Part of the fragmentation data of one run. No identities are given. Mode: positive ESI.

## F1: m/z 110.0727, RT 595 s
106.0127 9
110.0723 100

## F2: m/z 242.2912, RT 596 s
85.1002 45
87.9710 65
90.9747 95
99.1147 55
107.9614 78
119.0885 53
171.0877 60
172.9808 42
175.0190 100
175.1061 72
195.9744 68
196.0069 75
201.0998 53
202.1142 53
224.1223 75
240.3028 45

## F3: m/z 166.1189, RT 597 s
82.0256 2
83.0614 10
84.0439 6
107.0640 3
107.9585 2
122.0717 2
124.0866 100
125.0478 3
125.0791 8
148.0882 7
149.0858 4

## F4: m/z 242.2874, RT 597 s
85.1046 7
87.9790 9
90.9761 24
107.9680 10
110.1017 8
160.0868 5
161.0948 7
172.9817 5
176.0252 5
177.0119 5
195.9696 5
202.8993 5
213.9796 10
242.2845 100

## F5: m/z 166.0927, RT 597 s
83.0585 5
85.0368 2
108.0624 2
124.0872 100
125.0806 8
148.0846 6

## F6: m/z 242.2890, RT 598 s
87.9761 28
107.9611 58
121.0877 38
139.1152 42
150.0630 38
184.1111 60
192.0014 27
195.9662 100
197.0932 43

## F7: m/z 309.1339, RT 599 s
87.9793 7
90.9753 9
95.0840 6
123.0767 5
149.0569 8
155.0793 8
158.9731 6
168.0341 7
171.9999 5
175.9979 5
193.9855 5
195.9671 11
198.1111 6
221.1233 6
248.2152 5
262.0560 7
266.0191 5
267.1469 5
268.0712 5
277.1350 6
307.1580 9
309.1314 100

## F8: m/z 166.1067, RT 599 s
82.0186 3
83.0636 4
84.0435 3
85.0395 2
85.0558 2
107.0603 6
123.0906 3
124.0625 5
124.0866 100
125.0855 15
137.0941 2
147.0906 3
148.0863 2
149.0784 2

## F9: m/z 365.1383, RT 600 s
80.9475 7
90.9777 34
92.9745 3
137.0948 3
151.1131 4
158.9642 53
191.0960 4
226.9543 33
231.0987 5
234.9051 4
235.0813 4
251.0562 4
267.1212 3
280.9640 3
288.1743 4
295.1266 3
295.8989 5
303.2338 3
309.1277 5
363.1420 6
363.1798 8
365.1394 100

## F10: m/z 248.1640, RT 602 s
121.0698 4
124.0862 100
125.0884 12
148.0899 6
165.0670 5
165.1141 11
166.0947 6
167.1075 6
189.0540 5
207.1220 3
232.0941 5

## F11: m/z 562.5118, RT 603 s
123.0450 6
147.0034 12
159.0273 8
184.8916 9
226.9503 18
235.9597 9
271.1173 7
327.0046 7
362.9240 9
386.9821 8
430.9236 7
472.5512 7
515.3209 12
536.3565 9
559.3722 47
559.4683 8
559.5183 100
559.8651 15
560.3865 59
560.5201 38
560.6090 6
562.5168 34

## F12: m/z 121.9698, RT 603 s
83.0582 100

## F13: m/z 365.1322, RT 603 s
90.9771 36
128.9672 6
157.1033 4
158.9651 46
170.0292 4
178.9915 4
193.0826 4
226.9513 60
227.9483 6
230.9952 4
231.0572 4
242.1724 4
254.9853 4
277.1434 4
279.1595 6
297.1662 4
298.9683 4
311.0857 4
360.1402 5
363.1863 16
363.2462 9
365.1371 100

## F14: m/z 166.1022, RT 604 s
83.0592 3
84.0435 4
107.0580 4
108.0049 2
109.1029 2
121.0786 2
122.0836 2
123.0839 2
124.0414 3
124.0872 70
125.0786 9
138.0847 2
148.0842 4
149.0787 6
166.0984 100

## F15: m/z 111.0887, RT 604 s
110.0704 30
111.0544 5
111.0696 6
111.0926 100

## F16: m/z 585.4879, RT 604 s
195.9697 28
226.9536 15
230.9401 9
235.9656 14
253.9376 12
258.9262 9
263.9622 13
284.0135 9
314.9839 8
317.8804 14
321.1655 10
368.9557 11
369.0316 9
402.9968 9
494.8991 17
531.3404 10
582.3707 63
582.8741 42
583.3233 9
583.3867 40
583.8961 21
585.4918 100

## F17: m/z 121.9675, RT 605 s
81.0695 11
105.0641 9
106.0266 10
121.9662 100

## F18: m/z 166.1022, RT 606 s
83.0610 3
84.0430 4
86.0475 3
90.9036 4
95.1226 2
107.0618 5
123.0928 10
124.0870 100
125.0869 6
147.0931 2
148.0868 4
149.0808 5

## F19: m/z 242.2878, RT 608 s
77.0616 6
85.1029 4
90.9749 16
101.0645 5
107.9686 17
130.0426 5
174.0639 5
184.8889 4
195.9715 16
200.0532 5
201.0260 5
201.1111 4
213.9810 6
221.1709 8
225.1088 5
226.1066 4
242.2865 100

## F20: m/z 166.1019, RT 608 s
75.9546 3
83.0603 4
84.0452 12
84.0797 3
107.0588 7
110.1070 3
124.0878 100
125.0742 12
125.1118 2
148.0842 4
149.0910 2

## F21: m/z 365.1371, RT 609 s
87.9789 9
90.9770 49
94.0647 9
97.0039 12
108.9906 15
156.9961 13
158.9329 8
158.9668 66
181.0893 8
193.0458 8
223.0927 8
226.9523 40
227.9652 16
229.0455 8
237.1175 8
246.1452 7
267.1740 7
298.9652 7
337.1974 9
363.1775 12
363.2139 8
365.1359 100

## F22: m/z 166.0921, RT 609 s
83.0597 6
84.0434 3
99.0555 3
107.0555 3
122.0792 3
124.0869 100
125.0770 15
126.0550 3
148.0871 10

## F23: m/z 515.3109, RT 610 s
90.9793 35
195.9715 100
197.1070 42
226.9601 45
235.9671 37
277.1390 41
279.2362 42
309.3271 35
312.3179 41
330.9759 41
331.9364 41
371.2123 42
380.9453 45
381.1603 38
388.9799 41
399.9358 58
400.9548 41
418.8364 37
457.3642 45
469.3267 39
477.0312 41
512.3583 58

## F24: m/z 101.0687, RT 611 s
83.0858 2
101.0703 100

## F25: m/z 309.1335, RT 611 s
107.9706 9
108.0160 4
141.0730 5
166.0734 4
188.0770 4
208.0802 5
215.1163 5
235.9560 4
241.0421 6
251.2329 7
263.9684 6
264.0114 4
267.1327 4
270.2807 12
274.1547 5
279.1562 6
283.1528 5
287.0622 4
307.1164 13
307.1470 10
307.2293 7
309.1312 100

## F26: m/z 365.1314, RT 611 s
80.9506 9
90.9777 24
109.0606 4
158.9633 44
162.9955 6
168.0480 4
193.0806 6
222.1199 4
226.9227 5
226.9517 46
231.0628 5
231.1018 4
233.0189 4
253.9288 4
305.1367 6
308.2049 5
320.1396 6
327.0268 4
346.9728 4
363.1855 7
363.2262 8
365.1367 100

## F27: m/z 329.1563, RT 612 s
90.9767 21
104.9998 4
107.0627 5
158.9620 7
181.0854 7
193.0830 6
195.9722 7
197.0758 4
227.0194 4
231.1269 4
237.1532 4
240.2477 6
256.1242 5
261.0752 5
263.9641 6
280.9078 5
281.0526 4
283.0579 4
327.1153 4
327.1676 8
327.1911 8
329.1588 100

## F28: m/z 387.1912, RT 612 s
87.9760 4
90.9781 5
123.0598 8
137.0557 5
152.0041 8
161.1190 5
168.0374 14
169.0352 18
169.1122 5
183.0617 4
191.0102 14
192.0197 6
217.0944 4
254.1068 5
259.0022 6
290.1627 4
342.2102 6
385.1794 17
385.2159 19
385.2578 26
385.2949 17
387.1970 100

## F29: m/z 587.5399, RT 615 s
78.9777 5
121.1036 4
123.0425 7
217.0845 4
226.9526 6
233.0218 5
235.9772 5
253.9287 5
254.8865 6
263.9719 4
295.1141 4
331.9487 5
339.2094 4
368.9633 4
371.1523 4
418.9822 4
419.2569 4
494.9094 6
506.4866 4
585.3320 6
585.4906 6
587.5462 100

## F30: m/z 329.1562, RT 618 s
87.9773 12
90.9778 21
124.0844 5
142.9872 6
152.9704 5
158.9653 9
183.0525 5
183.1039 5
195.9751 6
197.0769 6
207.1231 19
232.9212 7
240.2636 7
255.1180 7
256.1458 11
257.1201 5
262.0118 7
269.2651 5
270.0219 6
271.0133 5
327.1448 21
329.1584 100

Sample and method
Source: Homo sapiens
Acquired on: impact
Preparation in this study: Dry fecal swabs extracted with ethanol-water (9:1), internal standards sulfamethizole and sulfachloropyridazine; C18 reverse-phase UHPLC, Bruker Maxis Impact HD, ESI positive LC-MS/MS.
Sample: method: C18 reverse phase, ESI positive, Maxis Impact HD; clinical group: healthy; material: feces; extract: ethanol-water (9:1); time: day 24
Data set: Malawi Legume Study
Tags: Stool, metabolomics
MassIVE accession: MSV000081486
